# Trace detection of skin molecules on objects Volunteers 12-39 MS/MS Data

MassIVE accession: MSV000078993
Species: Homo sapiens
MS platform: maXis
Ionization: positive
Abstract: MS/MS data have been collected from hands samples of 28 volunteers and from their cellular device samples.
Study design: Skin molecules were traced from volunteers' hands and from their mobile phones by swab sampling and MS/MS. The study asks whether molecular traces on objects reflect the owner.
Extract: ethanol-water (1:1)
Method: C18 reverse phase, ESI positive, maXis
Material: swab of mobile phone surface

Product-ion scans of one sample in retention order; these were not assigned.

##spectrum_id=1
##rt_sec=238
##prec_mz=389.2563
389.2512:100.0
373.2577:13.0
373.1857:21.3
372.2114:10.0
359.1128:11.6
354.2617:10.0
336.2538:13.9
329.1529:11.6
303.0283:10.6
279.2376:10.0
275.1223:10.0
262.0126:12.5
235.0611:11.0
201.1176:10.2
173.0845:37.3
161.1278:10.2
161.1051:12.7
111.0428:20.7

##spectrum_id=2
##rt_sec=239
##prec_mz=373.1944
373.1947:38.3
371.1689:100.0
371.1302:16.6
355.1780:14.5
320.0644:16.9
316.1629:15.4
271.1457:13.9
259.1300:15.7
227.2848:14.8
225.0836:16.6
223.0743:16.9
193.1548:15.7
193.0885:14.8
178.0886:16.0
173.0790:31.6
137.0623:15.7
114.0718:17.5
111.0402:15.7

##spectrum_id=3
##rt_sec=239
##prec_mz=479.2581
477.2932:98.3
457.1449:47.4
442.2131:44.0
427.2456:68.9
389.1786:45.7
256.8207:56.9
246.1496:44.0
245.1388:100.0
232.1312:44.8
217.1157:59.5
191.1013:49.1
189.1217:49.1
173.0768:50.0
155.0677:55.2
143.1086:48.3
133.0986:46.6
124.0755:51.7
103.0523:43.1

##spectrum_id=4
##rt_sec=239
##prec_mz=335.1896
335.1847:100.0
333.2252:17.0
333.1659:51.1
317.2175:17.0
317.1714:20.5
311.1232:23.1
301.1377:17.8
272.1223:18.6
271.2112:19.3
269.1845:17.8
238.1782:23.5
237.1121:20.1
227.1109:16.7
218.1036:17.0
197.1384:17.0
195.0332:19.7
189.1244:18.2
173.0533:19.7

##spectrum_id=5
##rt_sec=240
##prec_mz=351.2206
349.2012:100.0
335.1300:41.9
333.1986:56.4
317.1360:40.2
317.0580:39.3
312.0850:41.0
269.1844:82.0
267.1654:35.9
266.0873:43.6
253.2986:41.0
239.0659:55.6
217.1137:35.9
213.0901:46.1
202.0916:41.0
197.1021:37.6
179.1144:42.7
157.0918:35.9
110.0929:35.0

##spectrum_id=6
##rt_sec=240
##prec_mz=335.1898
335.1851:100.0
333.1646:63.4
319.2466:54.1
319.1720:33.7
317.2068:49.4
314.1611:36.0
311.1933:25.0
299.1154:26.2
281.0915:30.2
276.0334:28.5
275.1651:28.5
246.1433:36.0
235.0885:30.2
231.0749:25.0
229.1610:32.6
203.1049:26.2
167.0553:27.3
101.0574:25.0

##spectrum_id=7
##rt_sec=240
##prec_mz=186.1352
181.1243:24.1
165.1050:10.3
163.1124:100.0
162.8920:10.3
162.0176:37.1
144.0044:42.2
139.9573:39.6
127.0975:38.8
125.9877:26.7
122.0130:5.2
119.9482:33.6
118.9593:23.3
84.9607:33.6

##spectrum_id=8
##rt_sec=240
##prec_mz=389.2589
387.2230:44.8
381.2363:41.9
373.1807:62.3
372.2675:39.9
355.2663:44.0
354.2565:100.0
343.2090:33.6
336.0991:42.7
329.1033:36.4
277.0751:33.6
247.1020:35.0
208.1063:41.3
201.1062:38.4
195.1026:36.4
177.0418:37.8
174.0790:34.3
167.1453:37.8
127.0726:33.6

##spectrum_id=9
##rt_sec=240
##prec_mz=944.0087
941.0482:77.1
787.5527:70.5
730.4052:100.0
703.2159:100.0
586.2222:80.3
555.3248:78.7
519.3058:83.6
454.1521:86.9
403.1464:83.6
355.1854:80.3
346.0811:81.9
325.1218:72.1
323.1598:96.7
321.2109:80.3
315.1241:81.9
297.1034:72.1
275.1190:68.8
167.0810:90.1

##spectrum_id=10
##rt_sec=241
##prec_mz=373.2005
373.2034:84.6
371.1657:100.0
356.9040:56.0
331.0760:52.7
315.1912:61.5
297.1239:60.4
292.0996:53.8
241.1551:56.0
222.0833:60.4
217.0768:51.6
211.1265:58.2
177.0928:51.6
163.0621:56.0
159.1247:62.6
149.1347:57.1
119.0851:63.7
115.0786:54.9
107.0450:50.5

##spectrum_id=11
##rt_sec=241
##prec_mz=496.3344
494.2842:31.6
493.3093:27.6
480.2990:18.9
479.3005:100.0
476.2592:16.9
461.2313:32.9
454.3163:38.8
453.3224:94.3
436.2961:23.6
373.1865:18.6
354.0997:21.3
330.8375:16.9
313.1577:17.6
295.8059:19.3
245.1319:18.9
241.1144:17.9
225.1106:17.9
212.1051:18.9

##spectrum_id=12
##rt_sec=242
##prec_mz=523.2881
521.3210:34.0
521.0842:24.5
507.4814:26.0
498.9938:25.5
425.1275:26.9
417.2118:38.7
378.1058:29.2
375.1843:24.5
326.0802:24.5
323.1709:26.4
275.0730:27.4
265.1444:25.5
219.1446:27.8
217.1073:100.0
203.1391:23.6
181.0493:26.0
133.0873:71.7
119.0885:28.3

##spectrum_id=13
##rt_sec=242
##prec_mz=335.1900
333.2077:97.0
317.2319:65.1
301.1862:65.1
296.0796:69.7
279.1563:65.1
248.1850:63.6
247.1648:69.7
243.1048:81.8
240.0387:65.1
235.1009:80.3
205.1280:84.9
188.1522:87.9
175.1631:100.0
167.0760:78.8
141.1575:66.7
138.0630:72.7
123.1116:69.7
113.0653:89.4

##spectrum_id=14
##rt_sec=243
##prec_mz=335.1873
335.1836:100.0
333.1371:35.5
319.2327:43.2
319.1936:27.8
291.1143:33.7
277.1449:30.2
261.1348:29.0
237.1024:42.6
225.0957:33.1
221.0564:27.8
219.1476:37.9
149.0984:30.2
139.0790:27.8
137.1370:30.8
136.0817:27.8
132.9887:33.7
124.0778:30.8
118.0718:27.8

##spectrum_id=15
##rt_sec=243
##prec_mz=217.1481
199.1393:49.4
198.1926:38.6
182.0541:48.2
181.1617:32.5
181.1109:37.4
177.1214:51.8
177.0288:39.7
172.1390:62.6
166.9938:44.6
164.8217:21.7
164.0796:50.6
163.1080:49.4
159.0848:31.3
157.1045:63.9
135.1161:100.0
133.9306:49.4
101.9491:65.0
93.0696:55.4

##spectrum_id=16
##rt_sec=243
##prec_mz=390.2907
378.1021:41.5
373.2170:95.4
357.1524:40.0
333.1638:40.0
283.1500:42.3
279.2312:43.8
272.0373:39.2
261.2227:38.5
254.1573:46.1
245.1054:39.2
231.1193:55.4
213.1095:40.8
207.1208:37.7
207.0974:100.0
198.9913:52.3
193.0555:55.4
151.1109:37.7
83.0525:43.1

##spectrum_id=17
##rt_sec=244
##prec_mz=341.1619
341.1571:100.0
339.2039:30.2
336.6717:32.7
329.0961:31.5
313.1082:43.2
280.1987:32.1
279.1478:37.0
262.0963:30.9
259.1716:38.3
258.9315:31.5
240.1618:30.9
223.1366:40.7
215.1007:38.9
197.1133:37.6
197.0714:30.9
144.0975:34.0
119.0894:35.8
95.0522:29.6

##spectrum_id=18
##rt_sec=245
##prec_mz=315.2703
315.2656:24.9
313.1502:2.9
295.1573:2.6
280.1853:2.6
270.2327:2.5
256.1072:2.5
214.2102:5.5
213.2054:16.5
212.2009:100.0
211.2015:2.5
205.0480:2.7
186.8884:2.5
145.9150:2.7
135.1205:2.5
133.0665:2.5
110.1075:2.8
100.8836:2.5
99.0484:2.7

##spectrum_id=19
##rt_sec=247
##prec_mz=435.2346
435.2315:100.0
433.2453:60.6
433.2027:47.3
418.1973:46.0
417.2009:34.0
287.0809:36.7
281.1192:72.0
261.1537:34.0
237.1051:35.3
228.9697:32.7
217.1024:48.0
192.0205:34.0
157.0968:32.0
112.0461:33.3
109.0645:38.0
102.0715:47.3
101.0574:32.7
87.0501:37.3

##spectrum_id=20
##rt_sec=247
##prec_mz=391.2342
391.2295:75.0
389.2389:52.4
373.2208:75.8
359.2045:42.2
357.2458:40.6
354.2560:71.1
347.2214:43.8
336.2464:67.2
336.1318:46.1
325.1540:44.5
305.1817:44.5
283.1525:100.0
245.1390:42.2
217.1646:54.7
207.1027:78.1
203.0623:42.2
189.1571:49.2
177.0857:51.6

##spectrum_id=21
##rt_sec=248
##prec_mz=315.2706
313.1938:2.1
213.2021:18.0
212.2014:100.0

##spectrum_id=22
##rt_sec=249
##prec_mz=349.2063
347.2437:60.0
347.1630:100.0
344.1158:75.7
321.1039:70.0
307.2035:68.6
296.2265:70.0
283.1590:68.6
268.0990:60.0
239.1165:77.2
237.1786:87.2
227.2068:68.6
227.1408:95.7
223.1068:85.7
161.1353:65.7
151.0471:72.8
149.0909:70.0
143.8565:80.0
123.0762:61.4

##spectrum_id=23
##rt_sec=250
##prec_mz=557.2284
557.2202:100.0
545.3186:11.9
536.5173:9.9
514.1347:7.8
445.1663:8.2
411.1604:17.2
385.1450:21.5
374.1602:9.7
353.2469:8.0
302.1152:7.8
288.1030:10.1
283.1526:8.2
277.1315:7.8
265.0407:9.7
217.1062:8.0
169.1024:8.0
131.0760:7.7
96.0786:8.9

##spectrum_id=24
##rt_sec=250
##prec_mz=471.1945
469.2267:100.0
455.2846:50.0
454.1396:60.2
451.2625:80.7
397.1926:62.5
385.1488:90.9
348.2155:59.1
337.1902:58.0
276.1313:63.6
255.0805:61.4
254.1508:48.9
244.1756:51.1
211.1179:56.8
157.1218:73.9
156.0692:55.7
153.0161:55.7
137.0950:51.1
119.0374:59.1

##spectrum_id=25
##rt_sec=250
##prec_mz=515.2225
513.1891:100.0
512.7693:22.9
512.2831:17.6
496.2654:17.3
469.2095:20.3
445.1201:16.6
426.2392:16.6
422.1599:16.3
342.1249:22.6
325.1363:15.9
267.1655:15.9
217.1157:17.3
213.0728:20.9
175.0840:16.3
173.0855:33.9
155.0721:16.9
111.0486:16.9
80.0606:18.3

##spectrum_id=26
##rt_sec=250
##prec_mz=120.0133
120.0106:100.0
78.9842:32.9

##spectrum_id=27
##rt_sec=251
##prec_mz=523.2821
523.2800:56.0
521.3041:88.0
521.2500:46.3
507.9713:44.8
507.4942:44.0
498.4953:56.7
418.2140:58.2
417.2103:76.9
399.1080:41.8
375.1919:52.2
361.6989:44.0
217.1297:40.3
217.1045:100.0
202.0917:45.5
199.0641:41.8
195.0638:44.0
162.1037:44.8
75.0422:44.0

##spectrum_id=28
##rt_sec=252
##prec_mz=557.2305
555.2717:52.9
543.5327:54.7
531.2107:54.7
511.8875:52.9
411.1771:51.9
385.2037:51.9
385.1598:100.0
385.1372:66.0
355.2046:56.6
264.0576:56.6
252.1892:52.9
241.0998:61.3
214.0727:51.9
181.0493:58.5
170.0711:62.3
151.1135:50.9
119.0766:60.4
87.0417:54.7

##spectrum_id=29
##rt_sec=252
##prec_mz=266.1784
249.1039:64.1
237.0840:81.2
235.0430:62.5
233.0928:100.0
227.0333:23.4
225.0868:65.6
223.1309:60.9
210.0619:90.6
207.9832:29.7
205.1224:67.2
187.1471:65.6
139.1189:64.1
135.0514:23.4
133.0988:43.8

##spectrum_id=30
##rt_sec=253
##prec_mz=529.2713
527.2356:100.0
527.2029:95.0
526.2919:77.5
408.1496:71.2
356.6528:60.0
349.2073:60.0
274.1405:75.0
254.1415:76.2
250.8048:66.2
247.1086:63.7
227.0363:68.8
221.1274:82.5
199.1260:70.0
168.1084:80.0
167.0688:72.5
146.0930:80.0
139.0729:65.0
115.0767:60.0

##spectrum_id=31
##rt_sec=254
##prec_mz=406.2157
390.1820:19.4
389.1799:100.0
345.1521:10.9
320.1854:4.6
291.0701:5.2
273.0653:4.7
259.9854:5.1
236.0850:6.8
217.1069:7.9
214.0670:8.3
173.0843:12.8
155.0962:4.9
155.0706:17.6
145.0205:4.4
117.9982:4.4
111.0415:5.2
107.0841:5.0
106.0351:4.6

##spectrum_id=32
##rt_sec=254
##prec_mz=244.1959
227.1854:13.0
227.1529:6.8
226.1819:100.0
222.0524:6.5
209.1469:7.5
208.1626:7.7
207.1413:7.7
198.1864:8.6
192.0813:8.1
182.1586:6.9
180.1757:15.7
179.0692:6.6
163.1486:11.7
147.1162:6.9
136.0121:6.6
128.1082:7.0
114.0893:7.0
107.0841:11.0

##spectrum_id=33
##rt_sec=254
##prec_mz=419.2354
419.2338:36.5
417.2468:15.7
417.2074:20.1
401.2172:63.0
384.2058:18.5
383.2349:21.5
329.1575:60.6
236.0822:15.5
227.1300:26.5
220.1023:14.5
213.1128:41.2
207.0978:29.7
201.1149:100.0
189.1131:15.7
149.0959:15.9
147.0666:57.6
129.0539:50.1
111.0447:22.9

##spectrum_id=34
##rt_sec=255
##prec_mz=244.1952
244.1942:19.0
228.1701:12.5
226.2368:10.9
226.1788:100.0
225.9676:11.1
222.0549:12.5
214.0683:27.1
202.1172:10.3
201.9617:10.7
180.1741:29.2
173.1310:19.0
164.1570:11.3
162.0075:10.1
155.0721:13.0
151.0790:13.0
138.1337:10.7
113.0906:10.7
93.1271:11.1

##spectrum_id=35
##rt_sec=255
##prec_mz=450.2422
450.2383:36.3
448.2934:98.6
447.2921:42.5
442.4558:13.2
434.2133:48.2
433.2072:100.0
432.2958:13.7
389.1806:27.4
367.2112:14.4
273.1206:15.3
273.0694:19.2
265.1476:16.7
255.1409:15.3
236.0842:34.3
219.1151:15.5
217.1069:13.7
159.0722:13.7
155.0710:84.5

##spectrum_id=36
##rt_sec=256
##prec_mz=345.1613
328.3356:10.4
308.2189:10.9
307.1236:9.6
301.8423:10.5
295.2180:9.8
218.1050:15.8
217.1065:79.8
217.0067:10.4
215.0808:10.4
211.0747:9.6
191.1454:10.5
174.0856:24.2
173.0802:100.0
155.1147:10.0
155.0698:97.8
127.0727:11.1
111.0452:20.4
101.0616:9.1

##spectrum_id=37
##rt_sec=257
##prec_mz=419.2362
419.2396:72.7
417.2441:50.9
417.1399:62.1
402.2190:45.3
402.1850:40.4
401.2095:70.8
384.2011:34.8
329.1578:47.2
302.1222:35.4
289.1133:41.0
236.0814:37.9
231.1271:53.4
227.1253:54.6
213.1139:41.6
201.1131:100.0
147.0653:57.1
129.0553:59.6
125.0938:57.8

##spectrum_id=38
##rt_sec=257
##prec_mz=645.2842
642.7042:47.0
642.1195:77.8
641.6005:52.2
641.3185:45.3
610.4016:53.9
517.2283:53.9
429.1671:55.5
418.1409:43.6
411.1677:100.0
379.1622:48.7
362.1644:45.3
344.1235:43.6
339.1395:57.2
327.1440:41.9
261.1328:44.5
203.0881:50.4
162.0633:42.7
155.0697:76.9

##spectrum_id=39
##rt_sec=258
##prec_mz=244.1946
244.1921:15.1
227.1795:12.8
226.1797:100.0
214.0674:10.9
213.0902:11.1
208.1677:13.6
205.1592:10.2
203.1050:11.9
201.0809:11.5
198.1449:14.3
181.1765:10.9
180.1748:22.0
173.1326:17.3
163.1470:26.7
122.1075:12.4
110.0992:11.9
97.0632:11.7
95.0857:17.9

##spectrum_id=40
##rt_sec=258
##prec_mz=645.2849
643.2333:88.6
632.9257:64.7
627.1854:59.0
600.9656:81.9
539.1506:52.4
473.1909:78.1
455.1826:68.6
429.1737:99.1
411.1599:60.9
334.9627:51.4
327.1043:58.1
318.1391:64.7
298.2495:53.3
295.0846:56.2
283.1212:100.0
173.0852:51.4
155.0758:85.7
100.0445:58.1

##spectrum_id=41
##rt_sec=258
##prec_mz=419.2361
419.2380:50.5
403.2256:30.8
402.2268:43.9
401.2209:64.8
329.1632:51.1
245.1370:30.8
244.0606:35.2
232.1494:39.0
228.1293:49.4
227.1220:47.8
213.1279:33.5
202.1143:42.3
201.1127:100.0
183.0954:84.1
147.0640:50.5
129.0622:72.5
101.0675:29.7
90.0895:30.2

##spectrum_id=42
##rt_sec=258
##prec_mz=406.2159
404.2030:15.9
391.1804:14.1
390.1798:41.8
389.1790:100.0
388.2409:21.4
387.2361:41.8
382.1962:13.8
369.2258:15.9
345.1498:25.0
236.0826:20.8
232.1342:12.8
227.1271:14.3
217.1118:14.0
173.0834:28.7
155.0710:40.5
125.0951:17.9
107.0882:21.2
97.0969:18.3

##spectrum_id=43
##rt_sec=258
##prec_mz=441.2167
441.2115:100.0
407.2616:9.8
375.2111:10.2
273.1107:9.8
263.1631:9.6
263.0502:10.0
240.0910:9.6
211.0919:10.5
207.1322:9.2
205.0482:9.2
197.1301:10.4
189.0752:10.7
187.0571:10.4
153.0924:9.2
151.0814:10.9
133.0826:9.2
133.0367:9.4
109.1041:9.8

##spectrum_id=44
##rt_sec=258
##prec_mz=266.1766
223.0714:68.7
218.1594:81.2
199.9658:20.3
198.9211:59.3
196.1039:90.6
192.1088:87.5
172.1050:60.9
160.0896:57.8
153.0235:53.1
152.0705:51.5
150.0614:53.1
149.0085:100.0
143.1039:17.2
98.9951:39.1

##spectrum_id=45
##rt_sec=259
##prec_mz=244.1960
229.1054:39.7
227.1807:41.3
226.1784:100.0
222.0568:42.1
212.0581:38.9
208.1686:99.2
198.1902:38.1
191.1482:35.7
187.2204:38.1
181.1815:42.8
181.1590:41.3
180.1744:63.5
163.1529:66.7
156.1339:47.6
155.0746:38.1
123.0786:41.3
121.0988:42.1
104.0014:37.3

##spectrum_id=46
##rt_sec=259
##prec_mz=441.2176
439.2826:94.5
439.1388:87.7
403.6700:100.0
392.2609:73.9
292.2052:75.3
286.3170:71.2
285.1035:82.2
273.0944:73.9
236.0746:68.5
228.0921:76.7
227.0571:79.4
217.1093:69.9
210.0647:72.6
165.0260:76.7
155.0722:76.7
144.0618:72.6
135.1207:72.6
117.0992:80.8

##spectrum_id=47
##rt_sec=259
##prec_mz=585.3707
529.2781:15.8
523.3181:21.8
498.0215:14.8
480.3471:14.8
480.2994:32.9
479.2960:100.0
466.7618:13.7
455.1744:13.2
442.2176:13.5
362.1303:14.2
355.1276:15.8
354.2045:17.9
338.1916:14.0
269.1259:14.0
267.0779:16.3
229.0331:13.2
212.0954:21.0
210.1108:14.5

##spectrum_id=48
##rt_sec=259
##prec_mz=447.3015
447.2953:100.0
445.2687:32.9
434.2151:8.0
433.2100:25.6
402.7236:8.0
389.1785:13.4
377.3329:7.8
359.8256:7.7
321.1649:7.3
245.1461:8.8
227.1275:8.5
217.1021:20.2
199.0915:7.4
193.1163:7.6
173.0755:9.5
167.0323:7.7
155.0691:18.3
99.1138:9.7

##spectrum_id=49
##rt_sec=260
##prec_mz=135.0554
135.0929:26.7
135.0520:100.0

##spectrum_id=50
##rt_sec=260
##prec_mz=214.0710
210.0607:61.8
202.2134:64.1
201.0638:100.0
192.0733:97.8
190.0473:64.1
188.0322:62.9
177.0287:54.0
172.0946:54.0
167.0067:55.1
159.0496:60.7
155.0668:65.2
151.9750:56.2
148.0706:77.6
146.0425:79.8
145.0267:69.7
139.0508:55.1
133.0391:62.9
99.0802:56.2

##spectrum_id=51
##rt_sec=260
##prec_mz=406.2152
404.2359:21.9
390.1839:37.0
389.1776:100.0
387.2387:46.6
375.1265:15.4
369.2419:29.1
364.1007:23.1
345.1472:23.3
259.1717:14.4
245.1369:20.9
227.1259:17.3
218.1507:13.7
217.1102:23.1
205.0966:13.7
200.1064:15.4
155.0696:51.0
107.0862:15.4
81.0691:15.1

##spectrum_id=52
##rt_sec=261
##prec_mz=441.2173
439.2224:100.0
425.3160:60.8
395.2678:75.7
385.2386:66.2
381.1939:68.9
361.1584:67.6
329.1721:71.6
307.1061:66.2
275.1752:64.9
267.0778:74.3
221.1214:78.4
217.1063:64.9
208.1122:72.9
195.1055:82.4
191.1481:68.9
181.1242:66.2
177.1293:75.7
117.0906:62.2

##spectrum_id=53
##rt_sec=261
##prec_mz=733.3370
733.3274:100.0
716.3926:6.8
690.0789:6.7
685.1667:7.8
603.0247:6.5
588.4685:7.0
538.8044:7.1
536.7155:5.8
500.2177:5.5
499.2118:14.4
473.2005:8.8
446.2790:6.7
402.2288:6.4
291.1897:6.2
255.0679:5.7
223.0714:8.7
219.0768:10.3
201.1627:5.7

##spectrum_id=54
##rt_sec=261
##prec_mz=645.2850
643.3646:100.0
589.3564:60.2
491.1444:61.5
473.2003:71.8
417.1463:61.5
385.1397:68.0
327.1511:56.4
291.2542:78.2
283.1109:70.5
281.1017:65.4
262.1447:57.7
257.0980:84.6
243.0737:65.4
197.0827:56.4
181.0492:57.7
177.1107:85.9
173.0821:71.8
89.0600:55.1

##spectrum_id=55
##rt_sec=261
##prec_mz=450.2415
448.2939:32.3
447.2934:25.5
434.2102:24.9
433.2045:100.0
416.7675:17.0
389.1786:14.8
372.1827:14.0
269.1879:15.9
261.1347:14.2
249.1445:14.2
236.0857:24.7
229.1475:15.3
219.1092:14.0
206.1232:13.7
175.0788:15.6
173.0850:29.3
167.1068:15.1
155.0703:39.2

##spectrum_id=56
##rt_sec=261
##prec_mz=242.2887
231.1053:41.6
230.1480:56.6
230.1118:42.5
227.0524:38.9
226.1792:100.0
217.0360:51.3
214.0726:46.9
197.0882:39.8
187.2231:42.5
180.1709:43.4
179.1065:38.9
155.0647:37.2
143.9946:37.2
143.0563:47.8
142.1552:46.0
126.0660:44.2
123.1094:37.2
121.1010:41.6

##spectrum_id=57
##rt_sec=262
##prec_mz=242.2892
231.1181:61.7
223.2017:55.6
223.0750:61.7
222.0510:87.7
221.0438:64.2
219.1535:55.6
212.0785:63.0
191.1373:56.8
186.2214:100.0
180.1701:54.3
169.0534:86.4
167.0273:76.5
155.0673:79.0
145.0191:76.5
121.1054:77.8
111.0738:59.3
100.1083:51.9
95.0872:70.4

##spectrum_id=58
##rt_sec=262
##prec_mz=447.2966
447.2904:100.0
445.2793:29.7
445.2370:16.1
433.2060:29.9
417.4095:11.8
389.1890:11.2
373.1879:13.8
359.1885:11.6
309.1029:11.2
277.1880:12.6
275.1358:11.4
234.0776:11.8
227.1382:11.6
203.1506:12.0
195.0883:10.8
185.0609:10.8
155.0683:28.5
112.8392:11.2

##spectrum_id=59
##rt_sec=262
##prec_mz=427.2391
425.1297:100.0
393.1044:76.4
389.1833:72.2
302.1431:70.9
287.1478:72.2
265.1057:62.5
221.1126:72.2
214.0931:63.9
213.1194:69.5
205.1195:63.9
193.1136:68.1
191.0713:62.5
177.0288:76.4
171.0658:75.0
164.1459:75.0
163.0776:68.1
159.1124:62.5
135.1138:75.0

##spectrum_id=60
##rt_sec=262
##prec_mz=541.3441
539.3470:45.1
538.7310:41.6
507.4951:38.7
498.4832:54.9
480.3040:58.4
479.2891:100.0
420.1442:38.7
395.4776:43.7
375.2191:36.6
369.1487:35.9
304.2623:37.3
302.1569:36.6
285.0970:38.7
222.2081:35.2
176.0934:39.4
153.9919:44.4
146.0954:44.4
133.0827:35.2

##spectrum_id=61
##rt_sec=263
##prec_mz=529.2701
529.2640:100.0
527.2586:7.0
526.3247:5.4
510.2287:5.4
479.2741:6.8
396.2189:5.6
295.1839:6.3
292.1782:6.1
267.1852:5.7
243.1576:5.4
232.1254:6.1
207.7911:6.1
151.0693:6.2
133.0873:8.2
124.0823:7.2
117.0584:6.0
108.9318:5.6
89.0600:7.8

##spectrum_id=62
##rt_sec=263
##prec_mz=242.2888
231.0752:59.0
226.1951:61.4
214.0785:68.7
210.0994:79.5
209.0499:62.6
192.0732:49.4
185.0988:48.2
185.0555:57.8
184.2169:100.0
183.1775:61.4
180.1754:48.2
171.0762:55.4
163.1182:62.6
155.0673:45.8
142.1566:55.4
129.0441:56.6
113.0949:47.0
107.9626:51.8

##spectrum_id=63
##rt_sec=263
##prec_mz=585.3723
580.7278:16.5
575.8357:16.2
565.3143:14.3
512.5987:16.2
480.3013:38.9
479.2949:100.0
463.1944:14.8
453.3228:17.1
434.1215:14.6
252.1071:15.1
247.1367:13.7
241.1740:16.5
227.1562:13.4
212.1012:14.3
207.0665:16.5
195.0612:14.3
163.0801:14.8
139.0790:14.8

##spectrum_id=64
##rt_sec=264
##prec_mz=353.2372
351.2086:100.0
350.7140:73.1
347.1516:59.0
332.1085:66.6
320.2178:61.5
299.1880:60.2
295.9361:61.5
265.1654:75.6
251.0789:75.6
222.9854:62.8
221.0831:65.4
203.1336:59.0
202.1767:65.4
191.1043:78.2
173.0822:61.5
173.0535:60.2
149.0984:61.5
146.9331:60.2

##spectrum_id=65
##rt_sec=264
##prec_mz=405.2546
403.2367:70.3
389.1786:100.0
387.2423:99.2
385.2725:42.2
369.2253:51.6
297.0284:40.6
295.2181:42.2
291.1118:42.2
252.0819:40.6
227.1292:65.6
212.0553:49.2
171.0989:57.0
167.0761:44.5
159.0497:42.2
155.0762:85.9
117.9703:43.0
97.0989:41.4
95.0891:40.6

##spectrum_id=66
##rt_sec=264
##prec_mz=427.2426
425.2477:100.0
425.1892:77.1
395.2364:62.2
387.1968:66.2
326.1665:55.4
311.1552:93.3
295.0815:62.2
236.9340:85.1
236.0826:89.2
200.0278:54.0
185.0907:71.7
175.1421:73.0
155.1020:54.0
149.0936:54.0
137.0625:59.5
135.1208:68.9
135.0399:59.5
117.0950:68.9

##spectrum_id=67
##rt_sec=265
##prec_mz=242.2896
230.0935:76.2
226.1821:52.4
221.1094:100.0
212.1100:61.9
211.1091:60.3
209.0454:65.1
197.2333:88.9
197.0630:73.0
186.2205:60.3
185.1012:57.2
184.2098:84.1
167.0604:57.2
161.1278:63.5
143.9925:63.5
113.0609:73.0

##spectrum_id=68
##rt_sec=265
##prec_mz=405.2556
403.2306:100.0
395.2081:42.0
389.2243:48.2
389.1794:57.1
388.2438:45.5
387.2332:65.2
347.1919:45.5
322.2310:43.8
321.1289:50.9
303.1355:42.0
300.1997:42.0
217.1442:86.6
209.0052:45.5
197.0546:42.0
191.0903:48.2
173.1186:52.7
171.1004:42.0
125.0942:45.5

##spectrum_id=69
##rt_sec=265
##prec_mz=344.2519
342.4173:70.8
328.2056:66.3
325.2150:100.0
307.1179:61.8
297.2919:57.3
251.1983:82.0
216.1256:56.2
215.1824:56.2
215.0919:60.7
214.0957:58.4
213.1191:65.2
206.1944:76.4
179.0798:58.4
156.0641:57.3
151.1156:54.0
105.0728:60.7
83.0488:67.4
76.0411:58.4

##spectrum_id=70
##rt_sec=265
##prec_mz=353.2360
351.2125:100.0
342.0862:38.0
335.1810:38.8
334.2042:37.2
317.1713:47.1
303.3191:42.1
295.0639:41.3
289.1096:38.8
287.2394:40.5
269.0213:38.0
254.9978:41.3
233.1077:37.2
222.1396:37.2
171.0448:39.7
149.0278:55.4
133.1032:38.8
97.0615:42.1
89.0655:44.6

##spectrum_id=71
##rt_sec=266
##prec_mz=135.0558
135.0538:100.0
126.0413:11.9
125.0298:9.5
116.8432:9.5
115.9978:11.4
115.9549:9.9
115.0339:11.9
82.9564:15.4

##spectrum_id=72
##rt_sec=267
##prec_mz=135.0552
135.0516:100.0
127.5439:33.0
123.5466:39.5
114.5374:31.3
107.5002:24.3
89.0562:21.6
77.6256:29.2

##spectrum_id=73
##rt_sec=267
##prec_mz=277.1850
256.1328:84.1
244.0885:85.6
241.0734:75.4
236.9552:71.1
232.1827:65.2
231.1729:84.1
231.0447:81.2
209.0426:72.5
206.0574:85.6
203.1163:98.6
201.0216:100.0
169.9335:82.6
162.0581:72.5
147.0945:65.2
121.1009:72.5
109.0646:68.2
107.0841:66.7
97.0968:73.9

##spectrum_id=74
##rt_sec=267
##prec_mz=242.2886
242.2848:100.0
239.0751:18.1
232.1190:17.7
226.1801:15.9
189.0861:17.4
187.1305:18.8
186.2272:18.5
177.9798:22.5
170.0631:20.3
167.0271:17.0
161.1379:16.7
157.1019:14.9
142.1562:18.5
131.0009:21.4
128.1352:16.3
127.0099:18.1
125.0943:16.7
85.0634:18.5
